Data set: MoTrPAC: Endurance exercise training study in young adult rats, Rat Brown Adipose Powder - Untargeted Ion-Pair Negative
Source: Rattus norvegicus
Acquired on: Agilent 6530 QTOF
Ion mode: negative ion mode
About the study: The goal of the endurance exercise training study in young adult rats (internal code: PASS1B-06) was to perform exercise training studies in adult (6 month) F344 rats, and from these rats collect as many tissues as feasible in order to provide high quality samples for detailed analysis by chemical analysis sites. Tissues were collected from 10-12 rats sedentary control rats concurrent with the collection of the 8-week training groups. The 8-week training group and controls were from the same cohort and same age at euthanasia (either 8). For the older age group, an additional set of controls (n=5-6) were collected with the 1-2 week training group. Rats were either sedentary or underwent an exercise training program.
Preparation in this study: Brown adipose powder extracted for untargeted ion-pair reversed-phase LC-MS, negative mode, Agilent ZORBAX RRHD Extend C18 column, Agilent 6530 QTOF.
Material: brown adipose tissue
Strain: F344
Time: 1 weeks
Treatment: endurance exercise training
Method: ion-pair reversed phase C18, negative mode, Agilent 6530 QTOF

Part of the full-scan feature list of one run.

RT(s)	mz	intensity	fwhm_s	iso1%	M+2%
675	124.984	2.2e5	10	1	1
675	130.944	3.0e4	11	16	-
677	1124.087	2.5e4	10	40	22
679	1071.177	6.4e5	7	42	20
679	535.084	1.3e5	7	41	-
679	1082.167	2.9e4	7	86	-
679	1072.679	1.3e4	7	-	-
679	1093.660	1.2e4	7	32	-
680	1093.157	1.4e5	7	40	19
680	1115.139	3.0e4	8	45	25
684	766.106	1.5e6	7	27	10
684	788.087	1.7e5	7	28	10
685	873.063	2.6e4	7	27	11
685	810.068	2.1e4	6	24	12
686	895.045	1.8e4	8	26	12
690	808.117	1.4e5	6	28	12
690	830.098	3.2e4	6	27	14
693	372.214	1.5e4	5	22	-
700	1122.187	1.2e4	7	46	24
702	212.979	1.6e4	5	-	-
707	402.297	2.6e4	7	25	6
707	399.322	2.3e4	7	24	4
723	217.003	1.2e4	11	13	-
725	225.927	2.0e4	17	-	-
730	836.149	3.3e4	6	34	15
749	850.165	2.2e4	7	33	15
760	512.269	2.7e4	6	28	-
771	864.181	1.5e4	7	39	13
787	496.274	1.4e4	5	29	-
791	356.171	3.2e4	5	18	-
791	293.176	2.5e4	5	19	-
794	982.990	5.0e5	4	20	4
794	980.015	2.1e5	4	23	4
808	514.285	6.3e4	5	30	10
808	599.262	1.6e4	5	30	11
809	473.218	2.6e4	5	32	-
809	558.329	1.9e4	6	31	-
813	527.298	1.2e4	5	22	-
819	448.174	1.1e4	5	-	-
822	277.181	5.8e4	5	18	-
824	401.898	1.1e4	80	-	-
824	826.786	1.1e4	74	-	-
825	486.876	1.2e4	79	-	-
825	656.831	1.2e4	75	-	-
827	542.334	9.2e5	5	33	7
827	539.359	5.1e5	5	34	7
827	1019.703	1.3e4	4	64	-
828	146.966	2.5e4	79	-	-
830	571.854	1.4e4	77	-	-
830	741.809	1.2e4	77	-	-
833	287.121	1.1e4	5	-	-
834	407.280	1.4e4	5	-	-
835	367.212	1.9e4	5	-	-
835	59.014	1.9e4	8	-	-
835	470.263	1.7e4	17	28	-
845	571.827	1.4e4	24	-	-
846	911.722	1.3e4	24	-	-
846	741.775	1.3e4	26	-	-
846	826.752	1.1e4	9	-	-
847	470.239	1.8e4	19	-	-
851	982.951	2.1e4	35	-	-
851	401.881	1.1e4	33	-	-
852	327.183	1.7e4	35	-	-
852	656.800	1.3e4	20	-	-
853	501.277	3.8e4	4	26	8
853	486.853	1.3e4	20	-	-
853	564.270	1.3e4	5	27	-
854	826.747	1.2e4	19	-	-
855	130.939	1.1e4	45	-	-
857	146.960	2.3e4	45	-	-
863	265.137	1.3e5	5	14	6
863	529.329	2.4e4	5	33	-
863	350.110	1.5e4	4	-	-
867	561.336	3.9e4	9	31	10
867	637.039	1.8e4	9	22	8
867	722.013	1.4e4	9	24	11
867	806.988	1.2e4	10	21	18
868	297.142	3.1e5	9	20	6
868	382.116	3.1e4	9	21	9
868	467.090	2.2e4	9	21	7
868	552.064	2.0e4	9	21	9
871	205.153	2.1e4	5	15	-
875	661.252	5.3e4	5	29	9
875	309.163	1.8e4	5	20	-
875	683.234	1.1e4	5	31	-
877	326.180	1.1e5	41	-	-
877	279.154	3.3e4	4	19	6
877	496.276	1.3e4	4	36	-
878	566.082	2.2e4	5	-	-
878	651.056	1.9e4	5	-	-
878	736.031	1.3e4	5	-	-
878	815.253	1.1e4	4	40	-
881	645.315	1.9e4	6	44	18
882	199.167	1.1e4	4	-	-
885	619.290	2.8e5	5	33	-
885	704.267	5.0e4	5	34	8
885	789.244	2.2e4	5	-	-
885	874.222	1.4e4	5	-	-
887	595.290	7.8e4	5	28	6
887	568.269	2.9e4	6	29	-
887	680.267	1.6e4	5	31	-
890	663.293	1.3e4	5	44	-
890	531.273	1.2e4	5	26	-
890	323.190	1.1e4	3	-	-
891	325.185	5.3e5	11	-	-
891	589.389	6.0e4	12	39	12
891	410.162	4.2e4	11	26	7
891	386.237	2.9e4	4	27	6
891	520.268	1.7e4	6	29	-
891	555.304	1.5e4	6	32	-
891	580.117	1.4e4	11	24	-
891	450.263	1.3e4	4	29	-
892	326.193	2.0e5	167	-	-
892	507.272	5.4e4	6	26	5
892	293.179	4.6e4	4	16	-
892	327.190	4.0e4	10	15	3
892	653.301	1.5e4	8	38	9
892	976.305	1.1e4	7	46	16
893	581.321	1.1e5	5	26	7
893	578.346	5.3e4	5	30	-
893	476.278	3.5e4	5	-	-
893	495.140	1.8e4	11	22	9
893	666.298	1.6e4	5	32	-
893	844.516	1.4e4	5	55	20
895	582.280	1.7e4	6	-	-
896	524.278	8.5e4	6	29	-
896	609.256	1.3e4	6	33	-
897	629.321	4.4e4	5	34	11
897	548.319	2.7e4	6	27	7
897	626.346	2.3e4	5	38	-
897	621.304	1.9e4	6	40	-
897	972.371	1.4e4	5	41	22
897	570.299	1.2e4	6	-	-
898	500.279	1.8e5	5	28	6
898	585.256	2.8e4	5	29	7
898	868.518	1.3e4	6	58	23
898	279.233	1.3e4	7	18	-
899	605.322	2.3e5	5	33	8
899	602.347	1.3e5	6	35	7
899	690.299	2.4e4	6	37	-
899	1043.611	1.4e4	5	66	23
899	775.277	1.2e4	5	34	-
900	571.290	1.8e5	5	28	7
900	718.417	3.0e4	5	48	14
900	656.267	1.9e4	4	29	9
900	1052.337	1.6e4	9	50	24
901	476.278	9.5e4	5	29	5
901	948.371	1.9e4	6	53	18
901	561.256	1.5e4	5	26	-
901	1124.653	1.4e4	4	58	19
902	581.321	4.0e5	6	29	7
902	578.347	2.5e5	6	30	8
902	666.298	4.1e4	7	33	9
902	1100.653	3.5e4	4	54	21
902	1185.630	1.3e4	5	70	25
902	995.611	1.2e4	5	64	-
902	663.324	1.2e4	6	36	-
902	660.349	1.2e4	6	33	-
903	836.253	1.8e4	6	40	12
903	751.276	1.8e4	6	32	-
903	921.231	1.1e4	7	29	13
904	339.200	1.1e5	13	21	6
904	362.237	3.7e4	5	23	10
904	509.288	2.1e4	5	-	-
905	698.287	1.7e5	4	37	9
905	695.312	1.3e5	4	38	10
905	597.304	9.9e4	5	31	9
905	1028.337	4.4e4	7	45	18
905	483.273	2.1e4	5	38	9
905	682.282	1.6e4	5	28	-
905	337.205	1.3e4	4	23	-
906	526.294	1.8e4	5	33	-
907	631.337	1.3e4	6	33	-
908	557.321	1.5e5	5	28	6
908	554.347	6.7e4	5	33	6
908	642.299	2.4e4	6	26	7
908	727.276	1.6e4	6	28	8
908	595.385	1.5e4	6	40	-
908	812.254	1.5e4	5	26	-
908	452.279	1.3e4	5	-	-
910	388.253	4.6e4	4	21	5
910	522.284	4.0e4	5	27	-
911	509.288	4.6e4	5	28	5
914	524.319	5.5e4	5	26	-
914	478.294	4.7e4	5	29	-
914	255.233	2.7e4	6	16	-
914	607.337	2.0e4	5	34	6
914	546.302	1.9e4	5	29	-
914	301.217	1.9e4	5	27	-
914	527.337	1.4e4	5	-	-
915	583.337	7.1e4	5	31	11
915	580.362	3.4e4	6	38	-
915	544.328	2.3e4	6	37	-
916	537.256	1.9e4	5	22	-
917	452.279	1.3e5	5	26	4
917	277.217	5.5e4	5	24	3
918	554.347	7.2e5	6	31	6
918	1052.654	1.6e5	5	53	17
918	947.611	3.5e4	5	49	14
918	636.350	2.9e4	6	32	7
918	480.309	1.5e4	6	-	-
918	772.550	1.5e4	5	48	-
919	557.322	8.3e5	6	28	6
919	227.202	1.3e5	5	16	2
919	642.299	5.7e4	9	30	-
919	1137.631	3.9e4	6	60	18
919	1049.679	3.9e4	5	58	21
919	722.534	3.7e4	4	40	11
919	639.324	2.8e4	6	34	8
919	312.176	1.6e4	6	-	-
919	309.205	1.1e4	5	20	-
920	146.966	4.8e4	34	-	-
920	727.276	2.0e4	9	-	-
920	409.236	1.3e4	7	-	-
920	472.232	1.1e4	7	-	-
921	812.254	2.1e4	10	38	10
921	1004.337	1.4e4	8	51	20
921	897.232	1.3e4	10	33	-
921	281.249	1.1e4	7	25	-
922	599.320	5.8e4	5	34	-
922	619.319	2.1e4	6	34	14
922	550.335	2.0e4	6	35	10
923	973.626	2.5e4	5	49	14
923	321.211	1.7e4	5	21	-
924	478.294	3.2e5	5	27	-
924	563.272	4.4e4	6	27	7
924	648.249	1.8e4	7	28	8
924	560.300	1.4e4	4	23	11
924	957.596	1.2e4	4	58	-
925	583.337	2.2e5	6	31	6
925	580.362	1.3e5	5	31	7
925	999.642	1.9e4	4	58	20
925	528.310	1.6e4	6	34	11
925	1030.353	1.5e4	8	51	18
925	1104.685	1.2e4	5	48	16
925	1078.669	1.1e4	6	68	22
925	733.227	1.1e4	7	36	8
926	668.314	2.8e4	6	29	7
926	753.291	1.4e4	7	36	10
927	253.217	1.1e5	5	17	-
927	838.269	1.7e4	6	28	10
929	327.233	1.8e5	5	25	4
929	412.210	1.5e4	6	25	-
931	939.230	1.8e4	8	36	14
932	599.321	1.4e6	5	31	7
932	684.298	1.5e5	6	30	7
932	769.275	5.4e4	6	30	10
932	681.323	3.4e4	5	34	8
932	854.253	3.0e4	7	33	10
932	1024.207	1.1e4	8	45	13
933	436.283	8.0e4	6	25	4
933	521.260	1.4e4	5	24	-
935	303.233	8.6e5	5	23	3
935	388.210	6.7e4	5	22	3
935	385.236	3.8e4	6	26	5
935	607.473	2.7e4	4	49	11
935	629.455	2.5e4	4	50	12
935	541.326	2.1e4	6	33	9
936	473.282	5.1e4	5	32	8
936	623.416	1.1e4	6	38	11
937	524.300	5.2e4	6	29	7
937	609.277	1.3e4	5	26	-
938	390.269	4.7e4	5	25	7
938	571.337	4.4e4	6	29	6
938	568.363	1.9e4	6	33	-
938	511.304	1.9e4	5	28	7
939	462.299	8.3e4	5	28	6
939	547.277	1.8e4	6	24	4
939	632.256	1.3e4	6	33	-
940	279.233	1.8e6	5	19	2
940	559.474	1.0e5	5	38	9
940	364.211	9.0e4	6	20	3
940	361.236	7.7e4	5	21	4
940	581.456	6.3e4	5	42	10
940	595.320	2.7e4	5	34	-
940	299.260	2.0e4	5	21	-
940	446.214	1.2e4	5	23	-
940	241.217	1.2e4	5	15	-
943	656.831	1.3e4	22	-	-
945	329.249	1.1e5	5	27	3
945	480.310	3.2e4	5	29	-
945	543.341	1.3e4	5	23	-
946	621.334	1.6e4	6	39	12
947	585.352	2.4e5	7	31	7
947	582.378	1.1e5	6	31	8
947	670.330	4.2e4	7	32	7
947	755.307	2.9e4	7	32	10
947	840.285	2.8e4	7	30	-
947	925.262	2.1e4	8	34	11
948	1010.240	1.5e4	8	34	11
948	267.233	1.3e4	5	23	-
950	952.403	2.4e4	6	51	19
951	59.014	1.7e4	10	-	-
953	571.854	1.2e4	23	-	-
955	305.248	7.4e4	6	24	-
955	552.350	3.6e4	5	34	-
955	574.332	1.7e4	5	31	5
955	1032.367	1.5e4	6	46	24
956	650.264	2.3e4	5	30	-
956	735.242	1.9e4	4	25	-
956	283.264	1.8e4	7	20	-
956	820.219	1.2e4	4	36	-
957	982.992	3.1e5	4	20	3
957	980.016	1.1e5	4	22	5
957	565.287	5.3e4	5	30	5
958	480.310	4.0e5	6	25	4
958	1003.673	5.8e4	5	56	17
958	562.313	1.7e4	6	35	10
958	1088.650	1.4e4	5	64	21
960	582.379	1.3e6	6	32	7
960	585.354	1.2e6	7	30	6
960	1108.717	1.8e5	6	62	20
960	1105.742	6.6e4	5	62	22
960	664.381	5.0e4	6	35	7
960	667.356	4.2e4	8	34	9
960	508.341	1.7e4	9	37	9
960	568.363	1.2e4	6	-	-
961	1193.694	3.5e4	9	54	22
962	670.330	7.0e4	14	31	-
963	778.597	2.1e5	6	46	12
964	255.233	2.1e6	6	16	2
964	511.474	2.0e5	6	32	7
964	337.236	8.1e4	7	19	3
964	340.211	7.9e4	7	17	4
964	533.455	5.6e4	6	38	7
964	755.307	3.0e4	17	35	10
964	860.599	1.7e4	5	45	14
964	863.575	1.3e4	6	41	18
966	840.285	3.7e4	14	33	9
967	925.263	2.7e4	14	32	10
967	1010.240	1.7e4	14	37	13
968	146.966	4.5e4	117	-	-
968	1095.217	1.2e4	15	38	-
971	331.264	1.9e5	5	26	4
971	635.502	1.5e4	5	46	11
972	281.249	2.0e6	6	19	2
972	563.505	1.6e5	5	39	8
972	366.226	9.3e4	6	20	4
972	363.252	8.0e4	6	23	-
972	585.486	6.5e4	5	40	11
972	804.612	3.1e4	7	60	19
972	448.229	1.2e4	7	26	-
977	464.315	7.4e4	6	27	4
977	549.292	1.5e4	6	24	-
980	269.248	1.5e4	6	24	-
982	656.831	1.5e4	82	-	-
983	623.350	1.9e4	6	31	11
986	307.264	6.5e4	6	23	3
986	599.368	2.3e4	7	33	7
987	470.261	2.4e4	7	39	13
989	741.809	1.3e4	83	-	-
991	978.595	4.9e4	5	57	22
991	269.248	3.7e4	6	19	-
991	915.599	2.5e4	6	63	23
1004	417.322	1.4e4	6	27	6
1010	614.355	4.0e4	6	40	11
1010	551.359	2.8e4	6	33	9
1010	283.264	1.9e4	7	-	-
1023	283.265	1.8e6	6	19	2
1023	567.536	1.5e5	6	38	9
1023	368.242	8.7e4	7	20	3
1023	365.267	8.0e4	7	22	3
1023	589.518	5.8e4	6	40	10
1023	951.897	2.7e4	9	77	36
1023	985.831	1.4e4	8	60	23
1023	450.245	1.2e4	9	28	-
1029	309.280	1.5e5	7	23	3
1029	391.284	1.2e4	7	-	-
1029	394.258	1.1e4	7	27	-
1035	923.506	2.4e4	7	58	20
1035	669.628	1.1e4	27	-	-
1037	883.620	1.3e4	37	-	-
1037	606.379	1.2e4	6	35	-
1038	463.289	1.2e4	7	38	15
1039	805.637	1.2e4	38	-	-
1042	728.595	1.2e4	24	-	-
1043	124.983	9.7e4	213	-	-
1043	731.624	5.6e4	42	40	-
1043	327.196	2.3e4	152	-	-
1044	668.628	2.5e4	27	-	-
1045	761.581	5.6e4	60	60	-
1045	849.534	3.3e4	63	-	-
1045	804.639	1.4e4	48	-	-
1045	1019.488	1.4e4	64	-	-
1046	791.590	2.2e4	26	53	-
1046	727.592	1.8e4	24	-	-
1047	764.556	1.3e5	62	42	12
1047	730.621	1.0e5	42	-	-
1047	882.618	2.1e4	36	-	-
1047	934.511	2.0e4	63	-	-
1048	667.625	4.7e4	28	-	-
1048	762.540	3.2e4	50	47	-
1048	727.645	3.0e4	27	58	24
1048	759.566	1.4e4	51	-	-
1049	808.599	9.2e4	30	61	-
1049	790.588	3.8e4	25	-	-
1049	787.613	2.4e4	24	64	37
1049	923.506	2.3e4	4	55	-
1049	868.567	1.9e4	21	69	-
1049	850.537	1.5e4	63	-	-
